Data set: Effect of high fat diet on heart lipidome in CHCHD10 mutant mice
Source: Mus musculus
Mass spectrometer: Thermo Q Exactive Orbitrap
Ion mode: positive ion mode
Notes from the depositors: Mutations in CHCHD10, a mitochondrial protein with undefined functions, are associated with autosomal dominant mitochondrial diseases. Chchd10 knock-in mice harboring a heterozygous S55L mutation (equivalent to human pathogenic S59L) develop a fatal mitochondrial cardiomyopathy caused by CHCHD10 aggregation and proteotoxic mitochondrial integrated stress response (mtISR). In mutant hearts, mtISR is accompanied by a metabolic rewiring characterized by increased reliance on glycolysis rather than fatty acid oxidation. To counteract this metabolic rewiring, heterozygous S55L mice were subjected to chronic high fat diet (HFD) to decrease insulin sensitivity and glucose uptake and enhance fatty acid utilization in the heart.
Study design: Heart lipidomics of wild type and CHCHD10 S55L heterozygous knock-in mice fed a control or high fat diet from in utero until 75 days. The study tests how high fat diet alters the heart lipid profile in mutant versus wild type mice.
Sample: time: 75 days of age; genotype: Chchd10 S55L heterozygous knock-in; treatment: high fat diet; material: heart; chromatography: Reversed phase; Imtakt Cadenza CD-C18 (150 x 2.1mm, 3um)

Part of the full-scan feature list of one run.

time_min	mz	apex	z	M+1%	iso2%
5.48	665.374	1.1e6	1	34	-
5.48	536.415	7.4e5	1	35	-
5.48	576.268	4.2e5	-	-	-
5.50	326.377	1.0e6	1	24	-
5.50	578.426	3.8e5	-	-	-
5.52	339.289	3.6e5	-	-	-
5.52	338.229	2.9e5	-	-	-
5.54	300.289	4.3e6	1	19	-
5.54	621.349	1.1e6	1	29	-
5.54	655.315	4.3e5	-	-	-
5.56	520.372	1.4e6	-	-	-
5.56	522.257	6.8e5	-	-	-
5.56	955.577	6.4e5	1	40	-
5.56	516.250	6.0e5	-	-	-
5.56	977.558	3.2e5	-	-	-
5.56	675.444	3.2e5	-	-	-
5.56	512.394	2.9e5	-	-	-
5.58	500.274	3.8e6	1	29	-
5.58	337.273	3.4e6	1	27	4
5.58	523.347	2.8e6	1	12	-
5.58	520.298	2.2e6	-	-	-
5.58	1061.652	1.9e6	1	55	-
5.58	997.623	1.5e6	1	62	-
5.58	1019.606	1.3e6	1	48	-
5.58	303.231	9.4e5	-	-	-
5.58	502.329	7.0e5	1	30	-
5.58	651.407	6.4e5	-	-	-
5.58	430.352	4.4e5	-	-	-
5.58	520.403	4.2e5	-	-	-
5.58	1041.588	4.2e5	-	-	-
5.58	573.303	3.4e5	-	-	-
5.58	534.398	3.3e5	-	-	-
5.58	862.554	3.0e5	-	-	-
5.58	1047.638	2.9e5	-	-	-
5.59	470.384	3.6e6	1	33	-
5.59	528.308	3.2e6	1	28	8
5.59	586.349	2.0e6	1	33	7
5.59	577.321	7.8e5	1	30	-
5.59	548.334	6.5e5	-	-	-
5.59	979.576	4.1e5	1	59	-
5.59	313.273	3.7e5	-	-	-
5.59	561.297	3.6e5	-	-	-
5.59	598.348	3.6e5	-	-	-
5.59	412.341	3.6e5	-	-	-
5.59	387.289	3.0e5	-	-	-
5.61	508.339	6.5e5	-	-	-
5.61	662.278	4.3e5	-	-	-
5.61	550.289	4.1e5	-	-	-
5.63	450.357	2.2e6	1	30	5
5.63	530.286	9.4e5	1	30	-
5.65	284.331	3.0e6	1	19	-
5.65	482.324	2.0e6	1	24	-
5.65	569.302	5.7e5	-	-	-
5.65	474.358	3.0e5	1	32	-
5.67	786.599	2.0e6	-	-	-
5.67	788.614	1.0e6	-	-	-
5.67	902.815	4.2e5	1	63	-
5.67	874.783	3.3e5	-	-	-
5.69	782.567	3.2e5	-	-	-
5.69	876.799	3.0e5	-	-	-
5.71	592.337	2.5e6	1	28	8
5.71	584.311	1.1e6	1	29	12
5.71	608.310	1.1e6	1	32	-
5.71	581.308	7.7e5	1	23	-
5.71	599.318	4.9e5	1	22	-
5.71	621.301	3.7e5	-	-	-
5.73	562.350	5.7e6	1	36	6
5.73	584.332	3.3e5	1	37	-
5.73	844.598	3.1e5	1	58	-
5.75	339.289	3.4e6	1	21	3
5.75	511.303	9.7e5	1	25	-
5.75	493.292	3.9e5	1	27	-
5.75	555.267	3.0e5	1	27	-
5.77	596.370	1.7e6	1	37	8
5.77	533.285	9.2e5	1	29	-
5.77	800.572	6.4e5	1	48	-
5.77	496.400	5.2e5	1	30	-
5.77	556.303	4.3e5	1	25	-
5.77	645.332	4.3e5	1	25	-
5.77	664.429	3.3e5	-	-	-
5.77	506.287	2.8e5	-	-	-
5.79	494.383	3.5e5	1	40	-
5.81	467.276	2.1e6	1	25	4
5.81	485.287	2.0e6	1	27	5
5.81	313.273	1.9e6	1	21	-
5.81	507.269	1.5e6	1	26	4
5.81	756.546	9.3e5	1	42	-
5.81	449.266	8.7e5	1	25	-
5.81	529.251	5.5e5	1	21	-
5.81	515.383	5.4e5	1	30	-
5.81	595.317	3.9e5	1	35	-
5.83	508.339	1.1e6	1	25	8
5.83	284.294	8.0e5	1	18	-
5.85	302.305	3.3e6	1	20	-
5.87	712.519	1.6e6	1	36	11
5.87	504.308	1.2e6	1	31	-
5.89	550.290	1.6e6	1	33	7
5.89	786.600	7.1e5	-	-	-
5.89	572.272	4.6e5	1	22	-
5.89	387.289	4.2e5	1	32	-
5.91	412.341	5.0e5	1	30	-
5.91	504.344	3.2e5	-	-	-
5.93	668.493	1.8e6	1	35	10
5.93	342.336	8.4e5	1	23	-
5.93	476.373	7.9e5	1	29	-
5.95	518.321	2.9e6	1	25	-
5.95	534.295	8.2e5	1	32	-
5.95	776.571	2.8e5	1	44	-
5.97	270.315	1.6e6	1	23	-
5.99	450.357	3.8e6	1	28	5
5.99	621.332	4.2e5	1	37	-
5.99	329.210	2.9e5	1	24	-
5.99	393.297	2.7e5	-	-	-
6.01	624.467	1.6e6	1	39	8
6.01	256.299	7.2e5	1	22	-
6.01	483.286	3.8e5	1	34	-
6.01	491.292	3.8e5	-	-	-
6.03	594.352	8.1e5	1	34	-
6.03	506.360	3.6e5	1	32	-
6.05	368.352	2.4e6	1	24	-
6.05	732.545	4.3e5	1	33	-
6.07	786.599	6.3e5	-	-	-
6.07	360.362	3.9e5	1	33	-
6.07	788.614	3.6e5	-	-	-
6.07	438.357	3.5e5	1	32	-
6.09	551.381	1.5e6	1	31	-
6.09	580.441	1.5e6	1	36	-
6.09	612.324	7.8e5	-	-	-
6.09	606.307	4.3e5	-	-	-
6.11	629.315	7.7e5	1	33	-
6.11	645.288	3.2e5	-	-	-
6.13	1043.702	3.9e6	1	54	-
6.13	1065.683	2.4e6	1	41	25
6.13	462.297	1.4e6	1	25	-
6.13	504.343	9.1e5	1	24	-
6.13	412.342	3.2e5	-	-	-
6.15	1055.642	9.9e5	1	81	-
6.17	536.415	1.3e6	-	-	-
6.17	778.994	6.8e5	-	-	-
6.17	644.493	5.5e5	-	-	-
6.17	580.360	5.3e5	-	-	-
6.19	478.328	3.5e6	1	20	-
6.19	1029.625	2.3e6	1	57	38
6.19	765.987	1.6e6	2	71	-
6.19	965.715	9.0e5	1	66	-
6.19	939.698	7.9e5	-	-	-
6.19	313.273	4.1e5	-	-	-
6.19	399.357	3.0e5	-	-	-
6.21	586.308	1.4e6	1	33	-
6.21	580.292	1.1e6	-	-	-
6.21	603.298	1.0e6	1	39	-
6.21	515.312	8.5e5	2	55	-
6.21	1098.629	7.0e5	1	53	-
6.21	786.599	6.9e5	-	-	-
6.21	651.444	6.2e5	-	-	-
6.21	627.408	5.4e5	-	-	-
6.21	674.439	4.4e5	-	-	-
6.23	638.279	7.5e5	-	-	-
6.23	537.297	5.3e5	-	-	-
6.23	659.248	4.8e5	-	-	-
6.24	530.323	1.7e6	1	33	-
6.24	492.389	8.3e5	-	-	-
6.24	600.467	7.6e5	1	41	-
6.24	594.375	4.9e5	-	-	-
6.26	1046.712	4.5e6	1	60	25
6.26	1062.685	5.7e5	-	-	-
6.28	511.388	9.5e5	1	46	-
6.28	1023.723	6.2e5	-	-	-
6.28	514.409	4.4e5	-	-	-
6.30	1079.771	4.5e6	1	51	19
6.30	1056.783	1.5e6	-	-	-
6.30	566.347	1.0e6	-	-	-
6.30	346.333	1.0e6	-	-	-
6.30	619.367	9.4e5	1	41	-
6.30	684.504	6.5e5	-	-	-
6.30	1088.703	6.1e5	-	-	-
6.30	550.350	5.5e5	-	-	-
6.30	998.773	4.8e5	-	-	-
6.30	440.372	4.0e5	-	-	-
6.30	448.363	3.4e5	-	-	-
6.32	1072.727	4.0e6	1	48	17
6.32	1043.701	2.1e6	1	71	28
6.32	527.385	1.1e6	-	-	-
6.32	556.441	8.3e5	-	-	-
6.32	636.357	8.1e5	-	-	-
6.32	1049.735	6.8e5	-	-	-
6.32	613.351	6.3e5	-	-	-
6.32	660.467	5.2e5	-	-	-
6.32	1071.720	4.1e5	-	-	-
6.32	1069.715	3.9e5	-	-	-
6.32	606.307	3.1e5	-	-	-
6.34	570.352	2.0e6	1	38	-
6.34	1065.683	1.4e6	1	31	-
6.34	286.310	1.3e6	1	21	-
6.34	1076.759	9.5e5	1	68	82
6.34	339.289	6.8e5	-	-	-
6.34	1030.681	5.7e5	-	-	-
6.34	586.326	5.4e5	-	-	-
6.34	509.301	4.1e5	-	-	-
6.34	671.338	4.0e5	-	-	-
6.34	612.324	3.8e5	-	-	-
6.34	601.334	3.5e5	-	-	-
6.34	503.293	3.2e5	-	-	-
6.34	529.476	3.1e5	-	-	-
6.34	595.317	3.1e5	-	-	-
6.34	774.555	2.9e5	-	-	-
6.34	544.849	2.8e5	-	-	-
6.36	1004.665	1.0e6	-	-	-
6.36	485.289	9.9e5	1	42	-
6.36	982.683	9.0e5	1	54	-
6.36	997.621	7.4e5	1	60	-
6.36	507.286	6.8e5	1	22	-
6.36	975.640	6.7e5	1	61	-
6.36	504.344	6.4e5	-	-	-
6.36	502.316	3.9e5	1	43	-
6.36	487.320	3.8e5	-	-	-
6.36	677.460	3.5e5	-	-	-
6.38	436.281	1.0e6	1	30	-
6.38	463.130	5.9e5	1	30	28
6.38	445.120	4.7e5	-	-	-
6.38	355.241	4.6e5	-	-	-
6.38	480.157	3.7e5	1	44	-
6.40	476.274	5.7e6	1	25	-
6.40	414.357	1.5e6	1	32	-
6.40	907.577	1.1e6	1	47	-
6.40	313.273	9.7e5	1	21	-
6.40	492.248	8.9e5	1	22	-
6.40	929.558	5.9e5	1	57	-
6.40	951.540	3.8e5	-	-	-
6.40	371.101	3.7e5	-	-	-
6.40	667.374	3.6e5	1	26	-
6.40	485.305	2.8e5	-	-	-
6.40	971.605	2.7e5	-	-	-
6.42	496.399	4.4e6	1	34	6
6.42	498.256	1.4e6	1	21	-
6.42	472.401	8.3e5	1	34	-
6.42	621.332	6.9e5	1	27	-
6.44	512.415	6.9e5	1	38	-
6.44	686.504	6.6e5	1	34	13
6.44	372.289	4.0e5	-	-	-
6.46	415.389	8.0e5	1	30	-
6.48	392.313	9.0e5	1	30	-
6.48	940.636	8.8e5	1	43	14
6.48	408.287	7.3e5	1	33	-
6.48	962.618	4.5e5	1	52	-
6.50	564.365	2.0e6	1	35	10
6.50	538.349	1.7e6	1	35	-
6.50	531.315	1.7e6	1	24	-
6.50	440.373	7.2e5	1	40	-
6.50	666.432	5.5e5	1	39	-
6.50	491.292	5.0e5	1	25	-
6.50	547.290	3.6e5	1	33	-
6.50	513.335	2.8e5	1	31	-
6.50	354.336	2.8e5	-	-	-
6.52	973.696	4.3e6	1	46	17
6.52	995.678	1.8e6	1	47	18
6.52	478.389	1.4e6	1	36	-
6.52	469.341	1.4e6	1	23	-
6.52	540.366	1.4e6	1	31	8
6.52	1008.698	7.0e5	1	57	-
6.52	498.415	6.5e5	1	49	-
6.52	1017.658	5.8e5	1	57	-
6.52	972.690	4.3e5	-	-	-
6.52	319.299	3.9e5	1	29	-
6.52	1037.725	3.7e5	1	65	-
6.52	1015.743	3.3e5	1	61	-
6.52	562.348	2.9e5	1	50	-
6.52	933.592	2.9e5	1	63	-
6.54	966.652	5.0e6	1	51	15
6.54	486.346	4.4e6	-	-	-
6.54	525.308	2.8e6	-	-	-
6.54	336.325	2.0e6	1	23	-
6.54	988.633	1.9e6	1	47	17
6.54	570.353	1.8e6	1	37	-
6.54	346.333	1.2e6	1	21	-
6.54	376.318	8.5e5	1	20	-
6.54	1030.681	8.4e5	1	58	-
6.54	642.478	7.6e5	1	41	-
6.54	1010.615	7.4e5	1	44	-
6.54	508.327	7.1e5	-	-	-
6.54	468.389	6.5e5	1	32	-
6.54	586.327	6.5e5	1	30	-
6.54	1004.603	3.7e5	1	50	-
6.54	1001.654	3.1e5	-	-	-
6.54	1023.636	3.0e5	1	83	-
6.54	965.645	2.9e5	-	-	-
6.54	392.292	2.8e5	-	-	-
6.56	518.265	2.2e6	1	29	7
6.56	959.607	1.9e6	1	49	22
6.56	462.297	9.9e5	1	30	-
6.56	339.289	8.7e5	1	25	-
6.56	981.587	7.1e5	1	59	26
6.56	506.324	3.6e5	-	-	-
6.56	399.394	3.2e5	-	-	-
6.56	540.246	3.0e5	-	-	-
6.58	524.272	1.0e6	-	-	-
6.58	712.519	3.6e5	1	39	-
6.59	502.326	3.8e6	1	22	4
6.59	518.300	1.6e6	1	26	-
6.59	1102.615	1.5e6	1	53	14
6.59	1109.660	1.4e6	1	43	18
6.59	1087.679	1.1e6	1	72	21
6.59	1124.597	4.8e5	1	49	-
6.59	702.535	3.3e5	1	43	-
6.61	341.304	3.5e6	1	24	-
6.61	1080.635	1.4e6	1	51	15
6.61	639.289	1.1e6	1	29	13
6.61	786.600	1.0e6	1	44	-
6.61	565.313	7.6e5	1	43	-
6.61	598.452	6.8e5	1	32	-
6.61	902.814	4.9e5	1	40	-
6.61	810.600	4.8e5	1	60	-
6.61	788.614	4.7e5	1	31	-
6.61	876.800	4.2e5	-	-	-
6.61	900.800	3.4e5	1	53	-
6.61	1131.643	3.1e5	1	83	-
6.61	555.343	2.8e5	-	-	-
6.63	536.370	5.9e5	1	33	-
6.63	646.391	5.8e5	1	38	-
6.63	600.350	4.1e5	-	-	-
6.63	618.361	4.1e5	1	30	-
6.63	826.588	3.4e5	1	37	-
6.65	645.298	1.7e6	1	32	-
6.65	714.468	6.2e5	1	38	-
6.65	424.363	4.9e5	1	30	-
6.65	458.383	4.9e5	1	32	-
6.65	661.271	3.0e5	-	-	-
6.67	768.374	8.4e5	1	46	12
6.67	668.493	3.6e5	1	44	-
6.69	724.409	5.7e6	1	42	10
6.69	681.342	3.2e6	-	-	-
6.69	710.393	2.0e6	1	39	10
6.69	696.380	2.0e6	-	-	-
6.69	695.357	1.1e6	-	-	-
6.69	597.333	1.0e6	1	32	-
6.69	548.295	8.2e5	1	27	-
6.69	680.347	6.5e5	-	-	-
6.69	581.242	5.6e5	1	40	-
6.69	792.410	5.3e5	1	50	-
6.69	658.509	4.8e5	1	40	-
6.69	824.389	4.4e5	1	35	-
6.69	619.314	3.4e5	1	38	-
6.69	878.581	2.8e5	1	77	-
6.71	526.313	3.7e6	1	31	5
6.71	352.320	2.5e6	1	25	2
6.71	700.313	2.2e6	1	42	8
6.71	335.294	5.4e5	-	-	-
6.71	678.331	3.6e5	1	30	-
6.73	554.425	5.1e5	1	36	-
6.73	782.562	4.8e5	1	37	-
6.73	374.302	4.7e5	1	25	-
6.75	506.360	3.6e6	1	34	5
6.75	358.367	3.0e6	1	23	3
6.77	425.266	5.3e5	1	20	-
6.77	504.341	5.0e5	1	28	-
6.77	509.303	4.6e5	1	34	-
6.77	441.240	3.8e5	1	31	-
6.77	624.468	3.6e5	1	36	-
6.77	392.282	3.4e5	1	34	-
6.77	487.320	3.2e5	1	25	-
6.79	623.348	2.8e6	1	33	7
6.79	532.337	1.3e6	1	29	-
6.79	645.330	8.4e5	1	35	-
6.79	506.324	6.9e5	1	29	-
6.79	614.483	4.8e5	1	39	11
6.79	504.404	3.7e5	1	33	-
6.79	548.312	3.1e5	1	18	-
6.81	324.289	1.5e6	1	22	-
6.83	738.535	5.4e5	1	46	10
6.85	581.359	4.4e5	1	31	-
6.85	510.399	3.4e5	1	31	-
6.91	508.376	4.0e6	1	29	4
6.91	460.280	3.8e6	1	25	3
6.91	650.439	9.9e5	1	37	7
6.91	536.371	8.6e5	1	32	5
6.91	875.588	5.6e5	1	45	-
6.91	570.457	5.3e5	1	36	-
6.91	476.254	5.1e5	1	25	-
6.91	786.600	4.8e5	1	46	-
6.91	430.390	4.8e5	1	28	-
6.91	897.570	3.6e5	1	49	-
6.91	530.359	3.3e5	1	28	-
6.91	498.236	2.7e5	1	23	-
6.93	482.262	1.3e6	1	25	-
6.93	694.510	6.9e5	1	41	10
6.93	513.319	6.7e5	1	28	6
6.93	495.308	6.6e5	1	24	-
6.93	535.300	5.7e5	1	27	-
6.93	477.297	2.8e5	1	25	-
6.97	370.368	5.1e5	1	26	-
7.01	513.336	2.9e5	1	29	-
7.03	478.389	9.3e5	1	31	-
7.03	440.373	5.5e5	1	30	-
7.03	649.364	5.2e5	1	46	10
7.03	535.318	4.5e5	1	44	-
7.05	468.308	1.4e6	1	26	5
7.05	650.483	6.9e5	1	42	15
7.05	526.431	6.6e5	1	30	-
7.07	486.295	2.5e6	1	26	4
7.07	490.290	3.3e5	1	33	-
